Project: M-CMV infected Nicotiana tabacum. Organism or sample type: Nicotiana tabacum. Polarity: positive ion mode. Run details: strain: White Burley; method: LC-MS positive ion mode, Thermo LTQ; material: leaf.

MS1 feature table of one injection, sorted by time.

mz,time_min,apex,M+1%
515.5,4.40,1.1e4,-
408.9,4.40,1.1e4,-
92.1,4.40,1.0e4,-
777.3,4.40,1.0e4,55
409.3,4.41,1.2e4,-
296.2,4.42,1.7e4,-
358.4,4.43,1.7e4,-
382.4,4.43,1.1e4,-
483.1,4.43,5.2e4,31
301.3,4.43,4.4e4,-
505.4,4.43,2.7e4,-
463.1,4.43,1.2e4,-
481.8,4.43,1.1e4,-
851.6,4.44,2.1e4,45
967.3,4.44,1.9e4,-
502.1,4.44,1.4e4,-
482.4,4.44,1.4e4,-
587.6,4.44,1.4e4,-
232.1,4.45,1.7e4,-
715.7,4.45,1.4e4,-
477.4,4.45,1.3e4,-
443.4,4.45,1.1e4,-
582.4,4.45,1.0e4,-
324.2,4.46,2.8e4,-
407.5,4.46,2.8e4,-
379.3,4.47,2.3e4,-
329.3,4.47,2.1e4,-
330.3,4.47,1.7e4,-
472.3,4.47,1.5e4,-
448.2,4.47,1.2e4,-
433.4,4.47,2.4e4,35
346.2,4.47,2.0e4,-
516.3,4.47,1.1e4,-
954.5,4.48,6.1e4,72
411.2,4.48,1.6e4,-
579.1,4.48,1.6e4,-
389.4,4.48,1.5e4,-
598.4,4.49,1.8e4,53
328.2,4.49,1.5e4,-
882.0,4.49,1.1e4,-
389.3,4.49,1.1e4,-
603.5,4.49,1.1e4,-
480.5,4.49,1.0e4,-
626.6,4.50,2.1e4,31
637.5,4.50,2.0e4,-
361.3,4.50,1.7e4,-
638.4,4.50,1.6e4,55
465.3,4.50,1.2e4,-
360.3,4.50,1.7e4,-
258.2,4.50,1.2e4,-
331.3,4.50,1.1e4,-
291.1,4.51,4.9e4,33
323.2,4.51,2.6e4,-
348.3,4.51,2.0e4,-
313.3,4.51,1.4e4,-
314.3,4.51,1.0e4,-
347.4,4.52,4.9e4,-
854.4,4.52,3.6e4,49
287.2,4.52,3.5e4,-
859.8,4.52,3.2e4,40
325.4,4.52,2.9e4,-
385.2,4.52,1.5e4,-
894.7,4.52,1.5e4,42
340.2,4.52,1.5e4,-
546.5,4.52,1.2e4,-
352.3,4.52,1.1e4,-
162.2,4.52,1.0e4,-
524.5,4.53,2.8e4,46
393.4,4.53,1.2e4,-
398.5,4.53,1.2e4,-
539.4,4.53,9.8e3,-
399.3,4.53,5.3e4,-
523.4,4.53,3.5e4,-
220.2,4.53,1.9e4,-
225.2,4.53,1.7e4,-
92.3,4.53,1.6e4,-
836.3,4.53,1.2e4,-
485.3,4.53,1.1e4,-
547.5,4.53,1.0e4,-
728.3,4.53,1.0e4,-
402.4,4.54,1.8e4,-
545.5,4.54,1.6e4,-
522.5,4.54,1.3e4,-
729.5,4.54,1.1e4,-
425.4,4.55,4.6e4,30
230.2,4.55,3.7e4,-
160.3,4.55,1.9e4,-
574.2,4.55,1.5e4,-
252.3,4.55,1.5e4,-
420.3,4.56,4.9e4,25
379.3,4.56,3.9e4,32
473.4,4.56,2.9e4,-
451.2,4.56,2.3e4,-
884.4,4.56,1.7e4,55
857.8,4.56,1.4e4,40
757.6,4.56,1.2e4,-
852.5,4.56,1.1e4,-
823.5,4.56,1.7e4,58
889.7,4.56,1.4e4,-
455.2,4.57,2.5e4,35
588.4,4.57,1.0e4,-
927.1,4.58,3.3e4,-
377.2,4.58,2.6e4,33
286.4,4.58,2.2e4,-
707.6,4.58,1.7e4,-
441.1,4.58,1.5e4,-
821.4,4.58,1.4e4,69
484.4,4.58,1.1e4,-
665.4,4.58,1.1e4,-
566.4,4.58,1.0e4,-
214.2,4.58,2.3e4,-
312.3,4.58,2.1e4,-
623.6,4.58,1.9e4,-
290.3,4.58,1.9e4,-
410.2,4.58,1.6e4,-
670.3,4.58,1.0e4,-
712.6,4.58,1.0e4,-
410.4,4.59,1.5e4,-
236.1,4.59,1.0e4,-
272.2,4.60,1.9e4,-
244.1,4.60,1.1e4,-
827.7,4.60,2.9e4,47
708.5,4.60,2.3e4,-
255.2,4.60,2.3e4,-
462.4,4.60,2.2e4,-
881.9,4.60,1.6e4,-
253.2,4.60,1.5e4,-
761.5,4.60,9.8e3,-
254.2,4.61,3.0e4,-
240.2,4.61,1.9e4,-
773.0,4.61,1.5e4,-
370.4,4.61,1.5e4,-
309.1,4.61,1.2e4,-
910.1,4.61,1.1e4,-
803.4,4.61,1.0e4,-
230.4,4.62,5.4e4,-
438.6,4.62,4.6e4,-
268.1,4.62,3.8e4,-
450.2,4.62,2.2e4,-
437.3,4.62,9.9e3,-
440.1,4.62,3.4e4,-
134.1,4.62,2.6e4,-
282.1,4.62,1.5e4,-
432.4,4.63,3.2e4,-
795.5,4.63,1.1e4,-
391.2,4.64,5.4e4,28
216.3,4.64,3.3e4,-
372.2,4.64,3.1e4,-
473.4,4.64,2.9e4,-
777.2,4.64,2.0e4,-
386.2,4.64,1.9e4,-
702.8,4.64,1.3e4,-
387.4,4.64,1.2e4,-
388.2,4.64,5.3e4,-
395.3,4.64,2.9e4,-
327.3,4.64,2.9e4,-
371.2,4.64,2.8e4,-
373.3,4.64,2.5e4,-
326.3,4.64,2.3e4,-
518.3,4.64,2.2e4,51
393.4,4.64,1.8e4,-
325.3,4.65,1.9e4,-
397.5,4.65,1.1e4,-
465.4,4.65,9.9e3,-
86.3,4.66,2.5e4,-
261.2,4.66,1.1e4,-
337.3,4.67,5.2e4,-
333.1,4.67,4.4e4,27
313.4,4.67,3.1e4,-
124.0,4.67,3.1e4,-
270.3,4.67,2.2e4,-
501.4,4.67,2.2e4,-
447.4,4.67,2.2e4,36
256.0,4.67,2.0e4,-
442.2,4.67,1.9e4,-
677.3,4.67,1.9e4,-
335.3,4.67,1.6e4,-
194.2,4.67,1.6e4,-
284.3,4.67,1.6e4,-
358.3,4.67,1.5e4,-
257.2,4.67,1.3e4,-
725.5,4.67,9.9e3,-
330.2,4.68,5.3e4,-
269.3,4.68,4.8e4,-
426.3,4.68,4.6e4,26
312.6,4.68,2.4e4,-
431.4,4.68,1.8e4,-
267.3,4.68,1.7e4,-
299.3,4.68,1.1e4,-
729.6,4.68,3.1e4,38
795.1,4.68,2.2e4,-
92.1,4.68,1.3e4,-
409.4,4.68,1.1e4,-
724.4,4.69,1.7e4,-
631.5,4.69,1.5e4,43
404.3,4.69,1.1e4,-
695.6,4.70,3.9e4,44
471.5,4.70,3.8e4,-
363.4,4.70,3.7e4,32
523.5,4.70,3.0e4,-
690.5,4.70,1.7e4,-
668.7,4.70,1.5e4,-
734.2,4.70,2.5e4,40
389.4,4.70,2.5e4,-
174.1,4.70,1.6e4,-
877.7,4.70,1.5e4,-
411.4,4.70,1.5e4,-
517.6,4.70,1.5e4,-
413.4,4.70,1.2e4,-
451.4,4.70,1.0e4,-
473.9,4.71,4.2e4,-
235.1,4.71,3.1e4,-
722.3,4.71,2.7e4,-
107.0,4.71,1.1e4,-
105.0,4.72,1.3e4,-
277.2,4.72,1.1e4,-
339.3,4.73,4.4e4,-
223.1,4.73,4.0e4,-
361.5,4.73,3.4e4,-
727.6,4.73,2.0e4,46
177.1,4.73,1.3e4,-
436.3,4.73,1.2e4,-
234.1,4.74,4.3e4,-
815.7,4.74,2.0e4,-
338.3,4.74,2.0e4,-
103.1,4.74,1.9e4,-
543.5,4.74,1.9e4,-
317.3,4.74,1.3e4,-
476.3,4.74,1.2e4,-
501.4,4.74,4.1e4,-
840.3,4.74,1.4e4,66
688.4,4.75,1.6e4,62
687.3,4.75,1.3e4,-
162.1,4.75,1.3e4,-
887.7,4.75,1.3e4,-
575.5,4.75,1.2e4,-
569.4,4.75,1.0e4,-
649.5,4.75,1.0e4,-
822.5,4.76,5.5e4,-
588.3,4.76,3.7e4,43
300.3,4.76,2.4e4,-
593.4,4.76,1.8e4,-
586.5,4.76,1.3e4,-
587.5,4.76,1.2e4,-
216.1,4.76,4.2e4,-
820.3,4.76,2.2e4,-
221.2,4.76,2.2e4,-
849.6,4.76,1.8e4,-
520.3,4.76,1.6e4,-
869.4,4.76,1.2e4,-
861.5,4.76,1.2e4,85
570.3,4.76,1.0e4,-
442.2,4.77,4.3e4,-
823.0,4.77,3.5e4,-
215.3,4.77,2.8e4,-
447.4,4.77,2.5e4,21
457.6,4.77,1.4e4,-
909.9,4.77,1.4e4,-
889.6,4.77,1.3e4,-
611.4,4.77,1.1e4,-
813.5,4.77,1.0e4,-
92.3,4.78,1.8e4,-
132.1,4.78,1.2e4,-
459.4,4.78,1.1e4,-
296.4,4.78,1.0e4,-
97.8,4.79,5.7e4,-
362.5,4.79,3.9e4,-
691.6,4.79,3.2e4,-
686.2,4.79,2.7e4,-
474.2,4.79,2.6e4,-
263.3,4.79,1.8e4,-
566.5,4.79,1.8e4,59
477.4,4.79,1.6e4,-
218.1,4.79,1.5e4,-
98.9,4.79,1.5e4,-
669.1,4.79,1.4e4,-
711.6,4.79,1.4e4,-
472.3,4.79,1.3e4,-
706.4,4.79,1.2e4,-
881.8,4.79,1.1e4,-
454.3,4.79,9.9e3,-
684.3,4.79,1.2e4,-
888.6,4.79,1.2e4,-
903.7,4.79,1.1e4,-
685.4,4.79,1.1e4,-
406.5,4.79,1.0e4,-
214.3,4.80,5.7e4,-
427.4,4.80,4.3e4,28
422.3,4.80,3.2e4,32
421.5,4.80,2.1e4,-
416.1,4.80,2.0e4,42
941.2,4.80,1.0e4,-
105.9,4.81,3.8e4,-
926.7,4.81,3.4e4,-
545.5,4.81,2.7e4,37
526.4,4.81,1.6e4,-
669.5,4.81,1.3e4,-
788.8,4.81,1.1e4,-
694.8,4.81,1.1e4,-
731.6,4.81,1.0e4,-
852.2,4.81,1.0e4,-
880.0,4.81,1.5e4,-
983.9,4.81,1.4e4,72
953.3,4.81,1.1e4,-
373.4,4.82,4.1e4,-
695.5,4.82,3.7e4,38
385.3,4.82,2.5e4,-
986.7,4.82,2.3e4,-
409.4,4.82,1.6e4,-
356.1,4.82,1.5e4,-
441.4,4.82,1.3e4,-
656.9,4.82,1.3e4,-
594.6,4.82,1.3e4,-
986.2,4.82,1.2e4,-
880.5,4.82,1.2e4,-
754.7,4.82,1.2e4,-
323.1,4.82,1.1e4,-
621.5,4.82,1.0e4,-
690.2,4.82,9.9e3,-
999.7,4.82,9.8e3,-
681.0,4.83,3.4e4,-
383.3,4.83,1.8e4,42
712.7,4.83,1.7e4,69
723.4,4.83,1.5e4,-
732.5,4.83,1.4e4,-
997.1,4.83,1.3e4,-
629.4,4.83,1.3e4,-
683.8,4.83,1.1e4,-
603.4,4.83,1.1e4,-
927.7,4.84,1.5e4,54
689.2,4.84,1.2e4,-
733.5,4.84,1.0e4,-
500.3,4.84,5.3e4,28
505.5,4.84,4.9e4,42
927.2,4.84,1.8e4,-
987.6,4.84,1.2e4,-
334.3,4.84,1.2e4,-
595.2,4.84,1.0e4,-
268.2,4.85,4.5e4,-
429.2,4.85,3.8e4,25
891.8,4.85,2.2e4,79
273.3,4.85,1.7e4,-
463.6,4.85,1.7e4,-
464.2,4.86,2.8e4,35
859.7,4.86,2.8e4,60
921.2,4.86,2.6e4,-
461.4,4.86,2.5e4,-
456.1,4.86,2.1e4,49
692.6,4.86,1.3e4,-
670.8,4.86,1.1e4,-
531.6,4.86,1.9e4,-
469.4,4.86,1.8e4,-
527.5,4.86,1.2e4,-
879.4,4.86,1.2e4,-
86.3,4.87,3.7e4,-
300.5,4.87,1.8e4,-
188.1,4.87,1.7e4,-
934.2,4.87,1.5e4,-
586.4,4.87,1.4e4,-
882.2,4.87,1.4e4,-
363.4,4.88,3.8e4,25
455.4,4.88,1.8e4,-
660.4,4.88,1.0e4,-
745.6,4.88,1.0e4,-
357.5,4.88,9.8e3,-
250.3,4.88,5.1e4,28
509.3,4.88,2.4e4,-
129.0,4.88,2.0e4,-
559.4,4.88,1.2e4,-
440.5,4.88,1.1e4,-
477.3,4.88,9.8e3,-
521.3,4.89,1.4e4,-
538.3,4.89,1.3e4,45
726.4,4.89,1.3e4,-
299.3,4.89,1.2e4,-
286.6,4.90,4.0e4,-
331.2,4.90,2.3e4,-
581.6,4.90,1.8e4,39
731.6,4.90,2.3e4,69
479.4,4.90,1.3e4,-
576.1,4.90,1.1e4,-
377.4,4.91,2.3e4,-
881.5,4.91,1.8e4,-
839.5,4.91,1.4e4,-
546.5,4.91,1.3e4,-
179.2,4.91,1.1e4,-
322.2,4.92,4.8e4,-
588.2,4.92,3.8e4,-
547.5,4.92,3.0e4,24
323.3,4.92,2.1e4,-
531.6,4.92,1.9e4,-
462.5,4.92,1.3e4,-
585.3,4.92,1.3e4,-
378.5,4.92,1.2e4,-
838.4,4.92,1.2e4,-
341.3,4.92,1.2e4,-
615.5,4.92,1.2e4,-
566.4,4.92,1.1e4,-
491.2,4.92,1.0e4,-
542.2,4.93,4.9e4,-
